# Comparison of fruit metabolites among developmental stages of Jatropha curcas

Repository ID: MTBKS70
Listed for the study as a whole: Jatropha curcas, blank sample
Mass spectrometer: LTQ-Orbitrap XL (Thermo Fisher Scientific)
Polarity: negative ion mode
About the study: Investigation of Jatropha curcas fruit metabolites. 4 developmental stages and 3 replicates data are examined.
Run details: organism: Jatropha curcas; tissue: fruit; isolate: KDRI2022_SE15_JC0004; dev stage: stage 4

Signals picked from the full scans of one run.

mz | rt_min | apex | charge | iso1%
378.089 | 6.52 | 2.9e5 | - | -
1414.459 | 6.52 | 2.5e5 | 1 | 23
341.096 | 6.52 | 2.0e5 | - | -
514.177 | 6.52 | 1.9e5 | 1 | 22
431.093 | 6.52 | 1.2e5 | - | -
380.086 | 6.52 | 1.0e5 | - | -
341.101 | 6.52 | 1.0e5 | - | -
856.293 | 6.52 | 9.6e4 | - | -
236.077 | 6.54 | 5.4e5 | 1 | 7
683.206 | 6.54 | 4.0e5 | 1 | 25
1071.841 | 6.54 | 2.8e5 | - | -
920.308 | 6.54 | 2.7e5 | 1 | 45
1074.325 | 6.54 | 1.7e5 | 2 | 72
565.072 | 6.54 | 1.7e5 | 1 | 24
900.282 | 6.54 | 1.6e5 | - | -
1243.399 | 6.54 | 1.6e5 | - | -
387.099 | 6.54 | 1.2e5 | - | -
729.272 | 6.54 | 1.0e5 | - | -
149.009 | 6.54 | 1.0e5 | - | -
387.088 | 6.54 | 9.2e4 | - | -
721.213 | 6.54 | 8.2e4 | - | -
1246.386 | 6.54 | 7.8e4 | - | -
903.266 | 6.54 | 7.8e4 | 2 | 125
729.288 | 6.54 | 7.7e4 | - | -
903.193 | 6.57 | 6.0e5 | 1 | 40
896.738 | 6.57 | 6.0e5 | 2 | 60
1238.853 | 6.57 | 3.5e5 | 2 | 98
1409.911 | 6.57 | 2.5e5 | - | -
1063.311 | 6.57 | 1.9e5 | 1 | 44
842.313 | 6.57 | 1.8e5 | - | -
1123.317 | 6.57 | 1.7e5 | - | -
491.125 | 6.57 | 1.1e5 | - | -
1411.416 | 6.57 | 8.6e4 | - | -
500.198 | 6.57 | 7.3e4 | - | -
813.190 | 6.60 | 6.6e5 | 1 | 30
725.680 | 6.60 | 5.0e5 | 2 | 70
1067.795 | 6.60 | 4.5e5 | 2 | 96
933.292 | 6.60 | 4.1e5 | 1 | 40
771.240 | 6.60 | 3.0e5 | 1 | 29
1495.406 | 6.60 | 2.2e5 | 1 | 55
554.622 | 6.60 | 2.2e5 | 2 | 57
1374.449 | 6.60 | 1.7e5 | 1 | 54
593.192 | 6.60 | 1.5e5 | - | -
1109.301 | 6.60 | 1.5e5 | 1 | 35
667.193 | 6.60 | 1.2e5 | - | -
547.161 | 6.60 | 1.2e5 | - | -
205.046 | 6.60 | 1.1e5 | - | -
449.150 | 6.60 | 1.1e5 | - | -
1227.899 | 6.60 | 1.0e5 | - | -
502.177 | 6.60 | 8.9e4 | - | -
681.208 | 6.60 | 7.8e4 | - | -
313.114 | 6.63 | 5.9e5 | - | -
545.219 | 6.63 | 4.4e5 | 1 | 19
591.177 | 6.63 | 4.4e5 | 1 | 23
655.229 | 6.63 | 4.4e5 | - | -
429.124 | 6.63 | 3.9e5 | 1 | 19
1110.253 | 6.63 | 2.7e5 | 1 | 37
1153.290 | 6.63 | 2.2e5 | 1 | 45
518.118 | 6.63 | 1.8e5 | - | -
745.224 | 6.63 | 1.8e5 | - | -
887.334 | 6.63 | 1.7e5 | - | -
505.140 | 6.63 | 1.3e5 | - | -
112.988 | 6.63 | 1.2e5 | - | -
473.114 | 6.63 | 1.2e5 | - | -
857.180 | 6.63 | 9.8e4 | - | -
519.156 | 6.63 | 9.2e4 | - | -
1490.325 | 6.63 | 7.6e4 | - | -
471.075 | 6.66 | 7.1e5 | 1 | 15
474.145 | 6.66 | 4.8e5 | 1 | 9
875.287 | 6.66 | 4.4e5 | 1 | 43
891.282 | 6.66 | 4.1e5 | 1 | 31
515.065 | 6.66 | 2.0e5 | - | -
516.156 | 6.66 | 1.8e5 | - | -
349.090 | 6.66 | 1.8e5 | - | -
662.222 | 6.66 | 1.7e5 | - | -
203.104 | 6.66 | 1.7e5 | - | -
1148.208 | 6.66 | 1.1e5 | - | -
740.142 | 6.66 | 1.1e5 | - | -
806.092 | 6.66 | 9.7e4 | - | -
785.195 | 6.66 | 9.1e4 | - | -
1004.335 | 6.66 | 8.1e4 | - | -
419.140 | 6.69 | 4.9e5 | 1 | 11
605.156 | 6.69 | 4.4e5 | 1 | 18
789.250 | 6.69 | 3.6e5 | 1 | 34
297.082 | 6.69 | 3.6e5 | - | -
593.156 | 6.69 | 3.4e5 | - | -
132.030 | 6.69 | 2.8e5 | - | -
439.075 | 6.69 | 2.8e5 | - | -
493.176 | 6.69 | 2.7e5 | - | -
237.061 | 6.69 | 2.6e5 | - | -
695.224 | 6.69 | 2.0e5 | - | -
828.260 | 6.69 | 1.8e5 | 1 | 32
617.133 | 6.69 | 1.6e5 | - | -
540.164 | 6.69 | 1.5e5 | - | -
503.161 | 6.69 | 1.2e5 | - | -
458.151 | 6.69 | 1.2e5 | - | -
398.093 | 6.69 | 1.1e5 | - | -
431.140 | 6.69 | 1.1e5 | - | -
308.957 | 6.69 | 9.1e4 | - | -
692.212 | 6.69 | 7.6e4 | - | -
428.140 | 6.69 | 7.5e4 | - | -
174.041 | 6.72 | 3.9e5 | - | -
1095.344 | 6.72 | 3.6e5 | 1 | 37
285.082 | 6.72 | 3.4e5 | - | -
112.988 | 6.72 | 3.0e5 | - | -
119.035 | 6.72 | 2.5e5 | - | -
324.093 | 6.72 | 2.5e5 | - | -
336.093 | 6.72 | 1.8e5 | - | -
531.096 | 6.72 | 1.5e5 | - | -
319.007 | 6.72 | 1.0e5 | - | -
275.017 | 6.72 | 9.3e4 | - | -
191.052 | 6.72 | 8.8e4 | - | -
454.128 | 6.72 | 8.7e4 | - | -
163.061 | 6.72 | 8.7e4 | - | -
179.052 | 6.72 | 7.7e4 | - | -
658.219 | 6.74 | 3.6e5 | - | -
368.083 | 6.74 | 3.0e5 | - | -
584.182 | 6.74 | 2.9e5 | - | -
670.218 | 6.74 | 2.0e5 | 1 | 40
404.112 | 6.74 | 1.9e5 | - | -
866.276 | 6.74 | 1.8e5 | 1 | 48
910.266 | 6.74 | 1.5e5 | - | -
311.062 | 6.74 | 1.3e5 | - | -
179.059 | 6.74 | 1.2e5 | - | -
188.981 | 6.74 | 1.1e5 | - | -
623.193 | 6.74 | 1.0e5 | - | -
843.225 | 6.74 | 8.0e4 | - | -
234.025 | 6.74 | 7.6e4 | - | -
439.156 | 6.74 | 7.6e4 | - | -
242.067 | 6.77 | 5.8e5 | - | -
328.103 | 6.77 | 3.8e5 | - | -
890.276 | 6.77 | 3.6e5 | - | -
211.082 | 6.77 | 3.4e5 | - | -
705.198 | 6.77 | 2.4e5 | - | -
514.132 | 6.77 | 2.2e5 | - | -
281.077 | 6.77 | 2.0e5 | - | -
827.264 | 6.77 | 2.0e5 | 1 | 41
608.122 | 6.77 | 1.4e5 | - | -
496.166 | 6.77 | 1.3e5 | - | -
165.077 | 6.77 | 1.2e5 | - | -
563.066 | 6.77 | 1.2e5 | - | -
698.125 | 6.77 | 8.9e4 | - | -
709.202 | 6.77 | 7.8e4 | - | -
686.214 | 6.77 | 7.6e4 | - | -
576.128 | 6.77 | 7.3e4 | - | -
219.014 | 6.80 | 7.2e5 | 1 | 7
138.056 | 6.80 | 6.3e5 | - | -
319.093 | 6.80 | 5.9e5 | 1 | 11
406.098 | 6.80 | 4.8e5 | - | -
360.093 | 6.80 | 4.2e5 | 1 | 13
485.149 | 6.80 | 4.2e5 | - | -
264.967 | 6.80 | 3.9e5 | 1 | 8
356.009 | 6.80 | 3.3e5 | - | -
661.208 | 6.80 | 3.3e5 | - | -
362.108 | 6.80 | 3.1e5 | - | -
172.017 | 6.80 | 2.9e5 | - | -
310.056 | 6.80 | 2.7e5 | - | -
342.083 | 6.80 | 2.0e5 | - | -
358.006 | 6.80 | 1.7e5 | - | -
363.083 | 6.80 | 1.5e5 | - | -
122.025 | 6.80 | 1.2e5 | - | -
234.017 | 6.80 | 1.1e5 | - | -
450.088 | 6.80 | 8.0e4 | - | -
396.070 | 6.80 | 7.5e4 | - | -
259.022 | 6.83 | 5.9e5 | - | -
128.959 | 6.83 | 4.9e5 | - | -
286.093 | 6.83 | 4.2e5 | - | -
261.072 | 6.83 | 4.0e5 | - | -
202.072 | 6.83 | 2.7e5 | - | -
266.007 | 6.83 | 1.9e5 | - | -
261.019 | 6.83 | 1.8e5 | - | -
440.928 | 6.83 | 1.5e5 | - | -
628.208 | 6.83 | 1.4e5 | - | -
879.114 | 6.83 | 1.3e5 | 1 | 49
187.036 | 6.83 | 1.2e5 | - | -
1075.318 | 6.83 | 1.2e5 | 1 | 50
353.012 | 6.83 | 1.1e5 | - | -
216.087 | 6.83 | 1.1e5 | - | -
426.124 | 6.83 | 9.8e4 | - | -
427.001 | 6.83 | 9.8e4 | - | -
234.007 | 6.83 | 9.2e4 | - | -
603.187 | 6.83 | 7.7e4 | - | -
111.009 | 6.86 | 4.7e5 | - | -
112.988 | 6.86 | 4.6e5 | - | -
207.059 | 6.86 | 3.8e5 | 1 | 15
875.324 | 6.86 | 3.0e5 | 1 | 40
723.218 | 6.86 | 2.6e5 | - | -
615.224 | 6.86 | 1.4e5 | - | -
425.004 | 6.86 | 1.3e5 | - | -
142.998 | 6.86 | 8.9e4 | - | -
216.939 | 6.86 | 8.2e4 | - | -
1179.431 | 6.86 | 7.3e4 | - | -
528.165 | 6.89 | 3.0e5 | 1 | 27
659.393 | 6.89 | 2.7e5 | 1 | 34
697.210 | 6.89 | 2.5e5 | 1 | 27
145.014 | 6.89 | 2.4e5 | - | -
438.097 | 6.89 | 1.8e5 | - | -
578.138 | 6.89 | 1.5e5 | - | -
130.998 | 6.89 | 1.3e5 | - | -
309.022 | 6.89 | 1.1e5 | - | -
256.970 | 6.89 | 1.0e5 | - | -
432.063 | 6.89 | 9.8e4 | - | -
442.924 | 6.89 | 8.7e4 | - | -
813.250 | 6.89 | 8.6e4 | - | -
476.052 | 6.89 | 8.1e4 | - | -
561.129 | 6.89 | 8.0e4 | - | -
288.996 | 6.89 | 7.8e4 | - | -
173.093 | 6.92 | 5.4e5 | - | -
767.208 | 6.92 | 4.0e5 | 1 | 32
442.016 | 6.92 | 3.6e5 | - | -
346.114 | 6.92 | 3.3e5 | - | -
394.107 | 6.92 | 3.1e5 | - | -
222.956 | 6.92 | 2.5e5 | - | -
397.145 | 6.92 | 2.4e5 | - | -
293.027 | 6.92 | 2.1e5 | - | -
568.070 | 6.92 | 2.0e5 | 1 | 27
737.197 | 6.92 | 1.5e5 | 1 | 35
438.930 | 6.92 | 1.4e5 | - | -
299.061 | 6.95 | 6.9e5 | - | -
401.129 | 6.95 | 5.3e5 | - | -
251.077 | 6.95 | 4.6e5 | - | -
162.953 | 6.95 | 4.2e5 | - | -
781.224 | 6.95 | 3.8e5 | 1 | 37
457.095 | 6.95 | 3.5e5 | - | -
337.017 | 6.95 | 2.6e5 | - | -
558.175 | 6.95 | 2.3e5 | - | -
1145.684 | 6.95 | 2.0e5 | 1 | 73
449.121 | 6.95 | 1.9e5 | - | -
681.208 | 6.95 | 1.2e5 | - | -
505.987 | 6.95 | 1.2e5 | - | -
307.043 | 6.95 | 1.0e5 | - | -
221.066 | 6.95 | 8.7e4 | - | -
975.265 | 6.95 | 8.5e4 | - | -
1039.393 | 6.95 | 8.1e4 | - | -
429.035 | 6.95 | 8.1e4 | - | -
535.186 | 6.95 | 7.9e4 | - | -
969.232 | 6.95 | 7.4e4 | - | -
357.103 | 6.97 | 5.2e5 | 1 | 11
427.085 | 6.97 | 4.0e5 | - | -
162.041 | 6.97 | 2.1e5 | - | -
419.103 | 6.97 | 8.9e4 | - | -
937.205 | 6.97 | 8.5e4 | - | -
1065.333 | 6.97 | 8.2e4 | - | -
204.087 | 6.97 | 7.8e4 | - | -
371.119 | 7.00 | 6.2e5 | 1 | 14
367.064 | 7.00 | 6.1e5 | - | -
163.025 | 7.00 | 4.8e5 | - | -
181.071 | 7.00 | 4.5e5 | - | -
307.007 | 7.00 | 2.8e5 | - | -
103.004 | 7.00 | 2.2e5 | - | -
1178.427 | 7.00 | 1.4e5 | - | -
233.006 | 7.00 | 1.4e5 | - | -
263.017 | 7.00 | 1.3e5 | - | -
277.032 | 7.00 | 1.3e5 | - | -
1009.381 | 7.00 | 1.2e5 | - | -
399.113 | 7.00 | 1.1e5 | - | -
651.197 | 7.00 | 9.0e4 | - | -
793.450 | 7.00 | 8.6e4 | - | -
505.176 | 7.00 | 7.8e4 | - | -
461.150 | 7.03 | 4.3e5 | 1 | 16
239.040 | 7.03 | 4.1e5 | - | -
337.054 | 7.03 | 3.7e5 | - | -
221.030 | 7.03 | 3.5e5 | - | -
383.082 | 7.03 | 3.4e5 | - | -
486.145 | 7.03 | 2.5e5 | - | -
249.061 | 7.03 | 2.4e5 | - | -
498.154 | 7.03 | 2.3e5 | - | -
324.093 | 7.03 | 2.0e5 | - | -
389.093 | 7.03 | 1.9e5 | - | -
276.996 | 7.03 | 1.7e5 | - | -
343.124 | 7.03 | 1.6e5 | - | -
189.004 | 7.03 | 1.6e5 | - | -
359.083 | 7.03 | 1.5e5 | - | -
751.213 | 7.03 | 1.3e5 | - | -
979.371 | 7.03 | 1.2e5 | - | -
369.014 | 7.03 | 1.2e5 | - | -
373.134 | 7.03 | 1.1e5 | - | -
311.098 | 7.03 | 1.0e5 | - | -
343.087 | 7.03 | 9.5e4 | - | -
475.166 | 7.03 | 7.7e4 | - | -
549.166 | 7.06 | 4.7e5 | - | -
193.071 | 7.06 | 4.0e5 | - | -
965.260 | 7.06 | 4.0e5 | 1 | 40
515.054 | 7.06 | 3.2e5 | - | -
283.067 | 7.06 | 2.5e5 | - | -
1031.291 | 7.06 | 2.3e5 | - | -
385.098 | 7.06 | 1.9e5 | - | -
487.093 | 7.06 | 1.1e5 | - | -
355.051 | 7.06 | 7.5e4 | - | -
637.182 | 7.09 | 7.1e5 | 1 | 15
445.119 | 7.09 | 6.1e5 | - | -
177.040 | 7.09 | 5.3e5 | - | -
261.072 | 7.09 | 5.3e5 | - | -
457.049 | 7.09 | 5.2e5 | - | -
327.093 | 7.09 | 4.7e5 | - | -
723.218 | 7.09 | 3.3e5 | - | -
190.035 | 7.09 | 3.1e5 | - | -
429.088 | 7.09 | 3.0e5 | - | -
295.067 | 7.09 | 2.8e5 | - | -
313.077 | 7.09 | 2.7e5 | - | -
588.073 | 7.09 | 2.6e5 | - | -
913.265 | 7.09 | 2.5e5 | 1 | 22
487.130 | 7.09 | 1.8e5 | - | -
321.082 | 7.09 | 1.7e5 | - | -
605.156 | 7.09 | 1.4e5 | - | -
471.098 | 7.09 | 1.3e5 | - | -
517.140 | 7.09 | 1.3e5 | - | -
1045.309 | 7.09 | 1.3e5 | - | -
563.145 | 7.09 | 1.2e5 | - | -
561.166 | 7.09 | 1.1e5 | - | -
855.260 | 7.09 | 1.1e5 | - | -
855.225 | 7.09 | 1.0e5 | - | -
459.134 | 7.09 | 1.0e5 | - | -
799.234 | 7.09 | 9.1e4 | - | -
1207.360 | 7.09 | 9.1e4 | - | -
645.128 | 7.09 | 9.1e4 | - | -
869.239 | 7.09 | 8.2e4 | - | -
679.192 | 7.09 | 7.7e4 | - | -
1197.375 | 7.09 | 7.4e4 | - | -
835.198 | 7.11 | 4.0e5 | - | -
321.057 | 7.11 | 3.9e5 | - | -
619.171 | 7.11 | 3.7e5 | - | -
665.177 | 7.11 | 3.4e5 | 1 | 25
469.119 | 7.11 | 2.9e5 | - | -
370.098 | 7.11 | 2.9e5 | - | -
133.026 | 7.11 | 2.7e5 | - | -
133.003 | 7.11 | 2.3e5 | - | -
431.140 | 7.11 | 2.3e5 | - | -
117.019 | 7.11 | 2.1e5 | - | -
929.261 | 7.11 | 2.1e5 | 1 | 27
187.036 | 7.11 | 2.0e5 | - | -
133.025 | 7.11 | 1.6e5 | - | -
232.046 | 7.11 | 1.5e5 | - | -
133.028 | 7.11 | 1.5e5 | - | -
854.127 | 7.11 | 1.4e5 | - | -
915.245 | 7.11 | 1.3e5 | - | -
797.218 | 7.11 | 1.3e5 | - | -
133.000 | 7.11 | 1.2e5 | - | -
133.027 | 7.11 | 1.2e5 | - | -
311.061 | 7.11 | 7.9e4 | - | -
116.007 | 7.14 | 4.1e5 | - | -
941.260 | 7.14 | 3.8e5 | 1 | 31
809.219 | 7.14 | 2.4e5 | 1 | 27
154.998 | 7.14 | 2.1e5 | - | -
353.072 | 7.14 | 1.6e5 | - | -
117.008 | 7.14 | 1.1e5 | - | -
573.075 | 7.14 | 9.9e4 | - | -
133.010 | 7.16 | 5.3e5 | - | -
362.996 | 7.16 | 3.5e5 | - | -
133.008 | 7.16 | 2.9e5 | - | -
275.021 | 7.16 | 2.8e5 | - | -
515.124 | 7.16 | 2.8e5 | 1 | 17
133.006 | 7.16 | 2.1e5 | - | -
927.245 | 7.16 | 1.6e5 | - | -
133.022 | 7.16 | 1.5e5 | - | -
132.991 | 7.16 | 1.2e5 | - | -
132.999 | 7.16 | 9.9e4 | - | -
421.001 | 7.16 | 9.9e4 | - | -
793.223 | 7.16 | 9.7e4 | - | -
132.998 | 7.16 | 9.4e4 | - | -
115.000 | 7.16 | 9.3e4 | - | -
133.041 | 7.16 | 9.2e4 | - | -
132.986 | 7.16 | 8.8e4 | - | -
132.989 | 7.16 | 8.5e4 | - | -
133.048 | 7.16 | 8.4e4 | - | -
133.040 | 7.16 | 8.3e4 | - | -
132.987 | 7.16 | 7.6e4 | - | -
202.035 | 7.19 | 3.7e5 | - | -
611.143 | 7.19 | 3.3e5 | 1 | 17
133.008 | 7.19 | 2.8e5 | - | -
133.021 | 7.19 | 2.8e5 | - | -
133.005 | 7.19 | 2.1e5 | - | -
132.992 | 7.19 | 1.6e5 | - | -
259.057 | 7.19 | 1.5e5 | - | -
267.031 | 7.19 | 1.3e5 | - | -
133.036 | 7.19 | 1.2e5 | - | -
133.001 | 7.19 | 1.2e5 | - | -
133.036 | 7.19 | 1.2e5 | - | -
133.030 | 7.19 | 1.1e5 | - | -
133.031 | 7.19 | 1.1e5 | - | -
132.994 | 7.19 | 1.1e5 | - | -
132.970 | 7.19 | 1.0e5 | - | -
132.995 | 7.19 | 1.0e5 | - | -
133.033 | 7.19 | 9.0e4 | - | -
135.030 | 7.19 | 8.7e4 | - | -
132.998 | 7.19 | 8.0e4 | - | -
133.020 | 7.22 | 2.3e5 | - | -
647.166 | 7.22 | 9.1e4 | - | -
635.166 | 7.22 | 8.6e4 | - | -
265.056 | 7.22 | 7.3e4 | - | -
395.093 | 7.24 | 1.4e5 | - | -
319.946 | 7.24 | 1.0e5 | - | -
114.998 | 7.24 | 1.0e5 | - | -
133.001 | 7.24 | 7.5e4 | - | -
464.140 | 7.27 | 2.3e5 | 1 | 19
133.004 | 7.27 | 1.3e5 | - | -
306.995 | 7.27 | 7.8e4 | - | -
306.989 | 7.30 | 2.9e5 | - | -
218.030 | 7.30 | 1.0e5 | - | -
273.072 | 7.30 | 8.1e4 | - | -
